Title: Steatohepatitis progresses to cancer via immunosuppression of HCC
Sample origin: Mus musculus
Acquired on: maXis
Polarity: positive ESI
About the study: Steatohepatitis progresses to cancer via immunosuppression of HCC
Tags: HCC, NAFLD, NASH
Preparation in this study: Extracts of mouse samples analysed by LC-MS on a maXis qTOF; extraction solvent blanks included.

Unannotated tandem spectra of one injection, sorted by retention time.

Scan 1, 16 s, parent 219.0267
M/Z|Relative intensity
90.9781|12
125.9873|11
129.0034|43
143.0153|13
143.9960|9
147.0145|71
149.0110|9
159.0113|40
161.0289|17
173.0306|47
177.0232|100
178.0254|14
179.0225|8
182.9662|8
190.0564|7
191.0401|11
192.0484|8
195.0307|9

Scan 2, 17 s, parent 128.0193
M/Z|Relative intensity
81.0476|9
82.0163|4
83.0228|5
84.0827|50
86.9750|4
91.0551|5
100.0268|4
101.0094|5
105.0024|14
105.1218|5
110.0104|43
111.0105|6
112.0053|4
112.9140|5
115.0563|4
119.0198|6
124.0421|5
128.0198|100

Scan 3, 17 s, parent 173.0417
M/Z|Relative intensity
84.0822|6
84.9620|6
86.0973|11
112.0798|14
114.0543|6
116.0697|12
126.0912|9
128.0191|12
128.0721|12
129.1047|10
130.0866|13
133.0376|7
145.0339|7
146.0294|6
147.1064|8
154.0522|6
158.0862|6
173.0410|100

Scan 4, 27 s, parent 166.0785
M/Z|Relative intensity
75.0282|3
84.9607|23
95.0599|4
112.0875|5
114.0886|4
120.0817|75
121.0840|9
123.0285|5
123.0451|11
124.0484|14
125.0490|5
125.9856|12
142.0336|4
143.9965|11
149.0483|21
150.0545|4
150.0902|5
166.0763|100

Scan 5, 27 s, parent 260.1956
M/Z|Relative intensity
84.0831|69
86.0993|37
93.0396|13
101.1114|14
113.9642|10
128.0286|10
129.1040|17
132.1016|14
134.9954|11
147.0787|11
148.0611|18
158.1085|14
167.0970|12
173.1002|11
212.9843|18
243.1720|33
256.0557|13
260.1931|100

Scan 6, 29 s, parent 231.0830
M/Z|Relative intensity
82.0696|10
86.0972|12
114.0659|22
115.0690|11
118.0874|10
122.0715|10
129.1019|11
132.1008|25
158.0793|17
171.0623|10
172.0607|9
175.0395|10
184.1035|10
190.0207|12
195.0792|14
215.0974|11
228.0290|11
231.0844|100

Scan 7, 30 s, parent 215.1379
M/Z|Relative intensity
99.0511|17
101.0700|10
111.0203|9
121.0661|11
125.0687|14
129.1038|10
150.9666|11
155.0188|12
160.0957|11
163.0453|9
167.0655|9
179.0827|16
180.0569|10
189.0602|9
196.0130|11
198.1199|10
205.1105|11
215.1366|100

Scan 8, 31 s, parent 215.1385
M/Z|Relative intensity
99.0576|18
126.0296|14
147.1112|17
150.0682|20
152.0682|20
156.1373|11
157.1107|14
160.0994|17
160.1098|17
169.0935|13
172.1218|13
173.0967|17
173.9849|14
192.0495|17
198.0752|25
198.1136|17
200.0689|18
215.1369|100

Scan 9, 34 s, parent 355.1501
M/Z|Relative intensity
86.0975|12
118.0645|6
120.0819|7
130.0851|10
132.1017|100
133.1058|7
162.0541|15
166.1037|6
182.0811|7
204.0926|10
204.1645|6
218.9915|6
223.1092|7
238.1106|6
239.0621|8
247.2485|9
353.1492|6
353.1750|9

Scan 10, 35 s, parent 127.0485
M/Z|Relative intensity
84.0473|13
84.9620|52
86.9928|8
100.0308|9
102.9748|19
106.0059|5
110.0241|12
127.0494|100

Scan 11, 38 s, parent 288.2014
M/Z|Relative intensity
78.9267|9
128.0698|7
132.1027|10
140.0365|7
158.0869|9
159.1117|9
160.0912|11
171.1132|14
177.0371|9
202.0189|10
226.0567|8
230.1292|8
267.9930|9
268.1460|9
269.0981|10
271.1775|16
272.0902|8
288.1996|100

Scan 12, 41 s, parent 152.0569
M/Z|Relative intensity
110.0137|21
129.0204|15
130.0159|20
135.0288|31
135.0489|22
135.1032|11
146.0404|26
148.0285|16
152.0602|100

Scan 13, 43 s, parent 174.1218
M/Z|Relative intensity
76.0775|6
87.0453|9
92.9523|10
114.0517|7
128.0692|7
130.0473|18
130.1277|9
132.0666|12
133.9571|8
134.9974|8
141.0078|9
147.0005|8
150.0733|13
150.0985|11
150.9667|14
155.9740|11
157.0822|24
174.1235|100

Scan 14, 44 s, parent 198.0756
M/Z|Relative intensity
110.0108|12
113.0717|14
119.0537|16
127.0815|15
128.0198|21
129.1042|15
132.0450|14
132.9643|14
136.0325|14
141.0302|15
150.9677|15
153.0537|18
155.9740|33
159.0346|14
173.9820|35
174.0430|13
175.1158|14
198.0742|100

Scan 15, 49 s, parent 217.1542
M/Z|Relative intensity
84.0828|13
84.9605|14
86.0998|8
114.0667|13
131.0035|12
132.1037|11
141.0951|9
143.1266|9
154.0847|10
170.0802|13
170.0931|15
172.0856|9
186.1138|10
193.1446|10
200.0365|10
200.0850|15
200.1254|15
217.1559|100

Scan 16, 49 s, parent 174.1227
M/Z|Relative intensity
84.0799|12
86.0609|10
86.0944|10
87.0468|11
129.0886|14
135.9988|10
138.1265|10
139.0565|13
142.0788|9
143.0344|11
143.1184|12
144.1219|11
147.0083|12
150.0948|13
153.0090|10
156.1168|10
159.0733|10
174.1213|100

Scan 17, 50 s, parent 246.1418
M/Z|Relative intensity
108.0448|69
109.9547|36
124.0425|36
141.1137|51
152.0752|38
158.0148|41
166.0830|48
200.0692|37
200.1452|53
208.1151|41
209.0506|42
212.0902|100
214.1429|63
227.0955|58
228.0860|46
229.1181|53
237.0228|49
244.1665|44

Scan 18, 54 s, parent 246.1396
M/Z|Relative intensity
84.0439|72
95.0897|58
110.0744|66
129.1221|58
156.9830|74
165.1627|58
166.0845|84
192.0312|60
201.0028|78
203.0924|72
205.0977|64
212.0905|80
215.0406|76
216.1343|66
228.0813|60
229.1161|100
229.1991|60
238.0439|60

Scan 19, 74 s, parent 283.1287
M/Z|Relative intensity
118.0709|12
120.0789|16
136.0754|33
150.0727|22
152.0570|100
153.0420|20
153.0752|11
172.0364|13
173.1261|14
179.1204|11
182.0788|41
192.0756|12
206.1072|11
210.1128|13
219.1333|12
236.0523|11
237.1287|11
283.1293|58

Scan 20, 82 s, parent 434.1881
M/Z|Relative intensity
86.1009|4
141.0754|4
159.0599|5
169.0992|10
189.1212|5
201.0739|10
246.1398|6
257.2042|5
287.0090|4
289.1813|6
306.1339|8
323.1507|5
392.1846|7
416.1772|5
419.1461|8
432.2144|6
432.2510|5
434.1856|100

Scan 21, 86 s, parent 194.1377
M/Z|Relative intensity
86.0562|60
95.0592|41
102.0581|52
116.0742|56
120.0776|41
124.0469|52
130.0902|49
130.9639|59
135.0456|62
142.9666|46
148.0813|52
148.9862|43
149.0618|52
153.0551|59
160.1300|63
162.0956|49
172.1106|49
175.1224|100

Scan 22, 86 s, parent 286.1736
M/Z|Relative intensity
112.0848|23
116.0702|31
136.0732|23
147.1201|47
153.0414|31
157.0747|26
168.0660|25
173.0409|25
175.1206|69
181.1118|25
188.1087|41
198.0877|27
203.0824|36
228.0130|25
228.0957|30
253.1124|26
284.1593|28
286.1777|100

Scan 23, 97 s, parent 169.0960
M/Z|Relative intensity
84.0823|13
86.1015|11
97.0670|15
110.0630|18
120.0816|16
123.0452|13
124.0763|12
126.0687|10
133.0763|19
137.1010|10
139.0768|17
146.0899|11
147.1126|25
148.0894|19
148.1142|10
151.0871|23
162.8790|12
169.0949|100

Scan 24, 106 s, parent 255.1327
M/Z|Relative intensity
84.0805|33
86.0984|30
112.0522|100
116.0738|29
120.0804|29
122.0239|25
140.0367|18
146.0576|16
146.0927|20
148.1117|86
160.0752|28
175.1221|86
198.1115|33
213.1576|19
236.0854|21
237.1219|64
239.0869|28
255.1290|72

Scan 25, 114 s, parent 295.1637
M/Z|Relative intensity
84.0839|7
86.0976|100
87.1005|8
101.0693|7
120.0808|28
129.0629|8
130.0845|5
136.0739|24
165.0533|7
166.0871|44
182.0789|16
191.1174|20
223.1105|8
254.1517|9
277.1111|9
278.1413|5
293.1318|5
295.1620|81

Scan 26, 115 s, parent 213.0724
M/Z|Relative intensity
84.0813|5
85.0816|7
86.0995|8
118.0872|6
120.0799|9
123.0275|5
123.0979|5
136.0735|6
140.1224|6
141.8733|5
150.0644|4
162.0920|4
166.0583|7
168.1009|5
190.0867|8
192.1137|4
195.0984|11
213.0720|100

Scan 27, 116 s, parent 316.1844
M/Z|Relative intensity
84.0821|17
86.0983|29
114.0671|100
116.0718|24
129.1051|19
157.1329|21
166.0610|27
173.1262|25
185.0900|27
197.1255|20
201.1234|23
215.1401|27
219.1333|21
229.1533|30
297.1519|37
297.1749|25
314.2038|76
316.1834|77

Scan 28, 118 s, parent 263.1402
M/Z|Relative intensity
84.0458|6
86.0602|7
86.0979|44
104.0536|43
110.0695|7
116.0718|10
120.0816|100
129.1054|6
132.1032|12
146.0625|7
150.0573|13
170.0612|6
188.0708|24
189.0757|7
217.1353|8
218.0791|9
219.1524|6
263.1394|69

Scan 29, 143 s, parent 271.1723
M/Z|Relative intensity
107.0490|23
112.1129|11
129.1385|8
135.0462|3
150.0676|19
155.1171|12
163.0746|4
165.0908|24
189.1305|14
191.0699|100
192.0727|14
212.1762|3
229.2016|18
250.1675|3
271.1729|23

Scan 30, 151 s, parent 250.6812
M/Z|Relative intensity
86.0978|100
87.1012|17
115.0882|9
132.1020|15
157.1111|12
185.1035|16
189.0739|10
191.1054|8
194.1194|17
211.1421|12
211.1600|17
213.1082|12
223.1115|9
228.1374|14
228.1786|22
229.0509|8
249.1110|27
249.1557|26

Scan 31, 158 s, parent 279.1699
M/Z|Relative intensity
84.0805|9
86.0983|59
87.0450|13
87.0849|8
88.0498|9
95.0544|7
111.0433|8
120.0815|100
124.0589|7
128.0913|7
129.1007|8
166.0849|15
200.0770|7
204.0772|7
212.0459|7
260.1034|7
277.1601|17
279.1658|62

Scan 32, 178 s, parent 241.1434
M/Z|Relative intensity
84.0811|6
95.0884|6
99.0122|7
107.0535|7
110.0608|6
111.0816|5
112.1148|5
123.0835|7
129.0962|9
144.0831|13
155.0839|5
158.0820|6
169.0836|5
173.0737|5
195.1373|7
216.1374|6
221.1473|6
241.1428|100

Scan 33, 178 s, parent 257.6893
M/Z|Relative intensity
86.0980|100
120.0876|14
124.9909|14
146.1144|16
156.1380|16
158.0975|14
165.0752|16
172.1268|18
183.1508|18
192.1405|23
198.0638|26
211.0471|17
213.0890|14
215.1086|16
223.1434|39
225.1088|28
241.1530|50
242.1765|19

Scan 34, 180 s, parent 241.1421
M/Z|Relative intensity
94.0718|5
111.0834|6
126.0560|9
129.0921|9
135.1161|16
143.0698|7
149.1368|6
150.1259|5
151.0494|8
157.0915|14
167.0706|8
195.1341|11
203.0958|5
206.0804|7
210.0061|7
222.1528|5
223.1301|14
241.1422|100

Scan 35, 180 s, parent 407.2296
M/Z|Relative intensity
86.0976|73
114.0682|28
120.0795|90
128.1060|36
132.0812|31
136.0764|39
159.0930|32
219.1124|29
233.1621|25
246.1284|60
274.1181|58
276.1347|29
277.1217|50
277.1533|47
287.1961|51
389.2020|25
405.2069|67
407.2332|100

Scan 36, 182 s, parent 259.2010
M/Z|Relative intensity
82.0640|8
86.0964|25
87.1019|9
110.9766|8
128.0604|8
160.1309|95
161.1326|13
166.0855|15
185.1643|9
201.0258|10
214.0709|12
226.0635|8
226.1257|8
242.1932|9
244.8121|8
249.1292|9
253.0194|9
259.1987|100

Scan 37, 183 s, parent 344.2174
M/Z|Relative intensity
86.0977|29
107.0489|15
112.1110|16
114.0671|12
120.0813|15
183.1478|27
211.1385|23
212.1489|12
219.0653|11
229.1544|12
237.1594|11
309.2012|11
325.0980|15
326.2095|24
342.1274|28
342.1862|13
342.2218|31
344.2141|100

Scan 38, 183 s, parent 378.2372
M/Z|Relative intensity
86.0978|45
120.0815|39
149.0610|10
166.0873|17
185.1645|60
186.1653|8
213.1585|100
214.1624|11
217.1360|12
233.1615|13
245.1318|18
247.1429|20
261.1603|18
263.1355|11
279.1652|27
376.1660|10
376.2233|47
378.2331|51

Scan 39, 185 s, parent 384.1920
M/Z|Relative intensity
86.0979|57
116.0678|36
120.0825|100
121.0848|36
129.1015|54
166.0881|32
179.0771|26
180.1028|69
191.1192|57
192.1199|30
219.1104|32
260.1233|36
303.1646|42
365.1972|31
369.2079|27
369.2525|32
382.1693|41
382.2173|98

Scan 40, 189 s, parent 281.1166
M/Z|Relative intensity
81.0733|14
84.0844|15
86.0981|32
107.0477|26
120.0840|24
121.1056|19
131.0889|30
132.0741|13
173.1050|16
181.0849|14
189.1465|17
193.0565|14
209.1167|23
219.1014|14
240.1020|15
247.1657|18
264.0859|24
281.1174|100

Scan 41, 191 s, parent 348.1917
M/Z|Relative intensity
84.0824|24
86.0993|26
147.1127|24
159.1117|28
160.1318|51
174.1038|26
187.1107|20
267.1747|25
268.1795|51
269.1821|25
285.1848|32
286.1894|100
287.1950|23
304.2004|74
346.2171|33
346.2492|31
346.2854|21
348.1932|91

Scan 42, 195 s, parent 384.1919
M/Z|Relative intensity
84.0831|54
86.0982|100
120.0815|74
130.0839|28
182.1003|36
266.1114|49
284.1300|57
297.1159|28
303.1686|51
322.1302|47
329.1620|31
338.1781|49
339.1880|37
367.0818|35
367.2291|27
382.1508|74
382.2263|84
384.1891|98

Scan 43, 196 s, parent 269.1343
M/Z|Relative intensity
109.1044|7
125.0782|7
135.1209|7
140.0285|7
146.1663|7
150.0676|7
156.0733|7
166.0626|9
170.0713|7
205.0886|7
214.1270|7
233.1275|8
236.1709|7
240.1234|7
250.1458|7
253.1405|11
267.1130|8
269.1329|100

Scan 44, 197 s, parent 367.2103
M/Z|Relative intensity
86.0980|17
107.0862|17
116.0690|19
120.0794|17
183.1220|15
187.1454|17
291.1535|21
302.1791|16
305.2085|22
307.0715|15
318.9983|16
331.1808|16
347.1847|18
364.8900|16
365.1538|19
365.1950|31
365.2192|34
367.2091|100

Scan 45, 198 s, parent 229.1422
M/Z|Relative intensity
129.1090|15
131.0361|15
136.9578|17
139.0771|13
152.9994|17
157.0988|12
165.1236|17
167.1470|14
174.0527|12
183.0524|32
198.0073|13
201.1444|22
205.0428|14
206.1399|14
210.1459|13
211.1296|21
221.1105|14
229.1403|100

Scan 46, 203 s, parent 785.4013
M/Z|Relative intensity
132.0847|61
133.0910|9
159.0926|11
175.1191|9
199.1775|9
213.1240|23
229.1548|15
288.1362|33
289.1476|11
359.2099|13
387.2022|55
531.2994|9
545.2761|9
573.2853|43
574.2835|15
783.3999|9
783.4693|20
785.4077|100

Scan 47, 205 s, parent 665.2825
M/Z|Relative intensity
120.0785|15
137.0581|16
204.0629|18
285.1194|15
303.1324|18
313.1176|15
345.1481|13
474.1708|26
475.1672|35
476.1767|14
506.1942|13
615.2444|47
616.2526|24
647.2731|100
648.2756|22
662.3301|12
662.8499|13
665.2820|32

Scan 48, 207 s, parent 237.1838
M/Z|Relative intensity
95.0870|10
109.1021|16
121.0391|9
125.1048|12
129.0691|14
135.1192|11
137.0590|21
153.0571|10
157.1208|9
159.1009|12
162.0611|14
171.0328|11
173.0739|9
215.0895|16
220.8352|14
229.1664|10
231.1016|12
237.1861|100

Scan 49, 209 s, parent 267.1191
M/Z|Relative intensity
107.0466|4
111.0531|4
145.0723|5
156.0759|6
183.0861|6
191.1154|6
198.0518|5
201.0602|6
215.0825|7
224.0990|6
225.1043|5
234.0336|6
243.1618|5
250.0669|5
257.1136|6
263.1349|6
265.1449|5
267.1206|100

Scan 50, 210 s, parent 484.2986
M/Z|Relative intensity
86.0994|3
110.0721|4
120.0815|14
147.1136|4
191.1169|8
219.1128|6
326.1437|3
345.1335|6
349.1368|4
414.2473|10
414.9083|4
438.2993|9
439.2697|5
465.2847|4
481.2513|4
481.2863|5
482.2844|18
484.3028|100

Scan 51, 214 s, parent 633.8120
M/Z|Relative intensity
86.0986|9
120.0811|7
136.0734|6
185.1628|10
186.1675|4
319.1660|5
462.2743|10
500.2151|5
518.2221|9
534.2225|22
536.2357|100
537.2334|19
538.2321|5
539.2410|8
552.2263|7
554.2496|8
631.2786|6
633.8206|29

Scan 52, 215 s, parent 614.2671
M/Z|Relative intensity
126.0232|14
148.0030|26
208.0677|13
337.2513|26
395.2551|30
462.2625|100
463.2702|39
464.2618|23
480.2762|44
484.2484|21
498.2852|36
502.2552|22
516.2831|13
518.2576|11
520.2701|70
533.3209|14
536.2383|18
538.2829|19

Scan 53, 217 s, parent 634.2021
M/Z|Relative intensity
319.1695|5
500.2079|9
518.2234|8
534.2223|4
536.2352|100
537.2418|31
538.2343|6
539.2428|3
554.2452|11

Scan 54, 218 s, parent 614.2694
M/Z|Relative intensity
148.0047|17
161.0613|9
209.1303|10
319.2413|9
337.2509|37
338.2541|11
395.2495|16
462.2652|100
463.2718|28
480.2770|28
484.2495|16
498.2901|49
499.2954|21
502.2634|19
520.2700|66
533.3185|12
536.2350|17
596.2596|10

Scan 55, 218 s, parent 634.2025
M/Z|Relative intensity
319.1625|4
500.2103|11
501.2184|6
502.2184|4
518.2188|12
534.2136|5
536.2344|100
537.2386|23
538.2371|6
554.2480|9
555.2577|4

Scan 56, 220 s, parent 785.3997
M/Z|Relative intensity
132.0844|52
167.0985|7
187.1346|6
213.1237|15
253.1309|8
260.1446|12
288.1365|32
387.2046|69
388.1963|8
441.2198|7
462.2643|14
536.2291|8
537.2610|8
545.2914|19
573.2792|38
574.2768|9
575.2877|9
785.4017|100

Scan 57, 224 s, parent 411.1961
M/Z|Relative intensity
145.0282|19
147.0458|39
177.0537|100
178.0580|19
235.0553|14
235.1438|27
236.1437|5
237.0742|5
265.1553|31
275.1259|12
291.1255|20
301.1049|5
375.1790|8
392.2010|4
393.2675|6
409.2254|6
409.2755|5
411.1906|61

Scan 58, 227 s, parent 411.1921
M/Z|Relative intensity
117.0330|7
132.1017|4
145.0268|38
146.0365|5
147.0432|53
148.0455|4
149.0635|5
177.0541|100
178.0582|10
235.1435|35
265.1551|20
266.1513|5
291.1227|9
393.1782|5
393.2773|4
409.2238|11
409.2753|5
411.1941|53

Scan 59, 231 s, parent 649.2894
M/Z|Relative intensity
177.0593|15
287.1403|23
305.1482|64
306.1524|14
313.1214|15
321.1425|15
331.1259|14
400.1841|16
408.1916|15
418.1733|40
476.1854|53
477.1885|92
478.1913|33
509.2143|20
617.2656|53
618.2664|32
619.2678|12
649.2842|100

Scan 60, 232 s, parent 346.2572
M/Z|Relative intensity
109.1031|11
123.0816|10
125.0984|15
133.1009|11
135.0813|14
168.1391|10
171.0988|14
177.0565|12
202.0498|9
209.0963|11
214.1409|11
257.1241|10
291.1945|14
293.2076|13
311.2144|17
328.2489|13
329.1878|12
346.2560|100

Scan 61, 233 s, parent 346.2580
M/Z|Relative intensity
85.0672|10
131.0862|9
137.0569|10
155.1035|10
161.0971|10
177.1261|14
189.1115|9
213.1083|8
244.1896|9
273.1527|9
291.1983|9
293.2054|14
303.1326|9
309.1995|9
329.1738|10
344.1708|9
344.2225|10
346.2579|100

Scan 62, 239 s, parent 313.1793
M/Z|Relative intensity
84.0278|10
84.0819|28
143.0860|9
149.0643|9
182.1499|11
195.1142|25
197.0974|14
209.1297|15
211.1095|29
238.1694|13
249.1618|16
253.1511|12
267.1723|100
268.1731|29
281.1038|9
295.1552|14
311.2324|46
313.1804|74

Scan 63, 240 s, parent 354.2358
M/Z|Relative intensity
84.0837|21
86.0992|23
123.0796|25
124.0789|24
143.0893|39
167.0688|20
170.0717|17
171.0654|21
201.1656|18
250.1824|26
290.1815|21
308.1966|41
319.2320|25
335.1886|48
352.1639|24
352.2029|22
352.2564|20
354.2356|100

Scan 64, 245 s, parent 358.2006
M/Z|Relative intensity
138.0537|23
145.0995|26
168.0917|22
171.1198|32
186.1286|22
194.0795|24
208.1710|22
214.1223|36
238.1017|24
297.1389|24
323.1835|27
339.2097|26
339.2407|29
340.1900|76
341.1888|23
356.2000|23
356.2347|24
358.1978|100

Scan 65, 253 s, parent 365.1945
M/Z|Relative intensity
157.0848|19
187.0773|21
211.1063|32
239.9213|18
267.1720|20
281.1348|25
319.0941|20
329.1701|20
331.1926|89
332.1865|22
335.2552|16
345.1715|18
349.0932|30
363.1541|16
363.1887|29
363.2208|22
363.2620|20
365.1890|100

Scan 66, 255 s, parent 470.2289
M/Z|Relative intensity
158.1173|8
180.0999|5
199.1472|5
201.1643|6
211.1459|4
213.1028|4
213.1302|4
239.1145|4
345.1435|100
346.1462|18
407.3250|4
437.3082|4
451.3127|7
455.3235|4
467.2985|8
468.2440|5
468.3057|10
470.2261|49

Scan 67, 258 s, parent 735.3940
M/Z|Relative intensity
137.0578|10
185.1201|10
201.1221|68
207.0654|12
215.1400|10
229.1149|33
279.1645|13
344.1457|100
345.1334|15
429.2272|12
457.2312|57
478.2302|10
491.2713|10
604.2949|14
732.3824|12
733.3411|11
733.3920|11
735.3920|77

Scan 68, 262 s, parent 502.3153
M/Z|Relative intensity
127.0770|9
145.1016|13
159.1179|13
171.1159|12
173.1306|14
197.1296|8
231.1438|9
273.1558|8
453.2978|8
466.2970|12
481.2893|11
483.3062|10
485.3274|9
499.2850|18
500.1983|8
500.2664|8
500.2936|10
502.3144|100

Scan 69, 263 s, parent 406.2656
M/Z|Relative intensity
81.0730|36
120.0818|41
175.1122|18
197.1297|28
212.1851|18
216.1417|31
247.1448|25
257.1787|17
323.2349|17
335.2313|17
351.2257|25
353.2535|45
371.2556|100
387.2561|67
388.2141|21
388.2575|29
389.2601|32
404.2729|36

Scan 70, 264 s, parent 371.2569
M/Z|Relative intensity
109.0892|17
133.1030|16
149.1323|21
157.1035|15
163.1133|17
225.1644|18
229.1570|19
253.1980|18
279.1671|19
325.0806|15
334.2030|24
336.2473|15
352.1986|18
353.2421|37
355.2636|29
361.2006|17
369.2343|44
371.2545|100

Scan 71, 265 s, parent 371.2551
M/Z|Relative intensity
84.0830|19
119.0876|21
123.0818|30
159.1154|18
161.0957|15
169.1011|24
171.1202|18
253.1921|18
255.1754|19
276.2334|17
313.2247|16
353.2456|25
355.2559|20
356.2617|24
369.2012|18
369.2299|30
369.2791|28
371.2532|100

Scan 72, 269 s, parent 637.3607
M/Z|Relative intensity
299.1382|28
301.1517|9
339.1321|11
343.1636|17
344.1738|21
387.1925|13
388.1957|9
395.2078|10
466.2318|94
467.2344|60
468.2453|41
469.2502|21
591.3154|100
592.3186|25
603.2834|11
604.2795|12
635.3102|16
637.3585|62

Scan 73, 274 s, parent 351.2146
M/Z|Relative intensity
134.0455|11
136.0739|11
166.0801|9
171.1152|11
182.0991|10
189.1238|9
210.1168|12
222.0175|10
303.1964|19
332.2419|10
332.2658|10
334.2123|11
335.2347|10
349.1474|10
349.1967|47
349.2316|11
349.2634|14
351.2122|100

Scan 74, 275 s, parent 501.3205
M/Z|Relative intensity
121.0991|48
145.1011|35
147.1156|38
151.0751|38
159.1164|46
173.1322|52
175.1459|40
199.1475|40
437.3043|75
462.2601|51
463.2682|50
465.2697|44
465.3002|51
483.3148|82
484.3061|36
485.3142|37
499.2932|72
501.3246|100
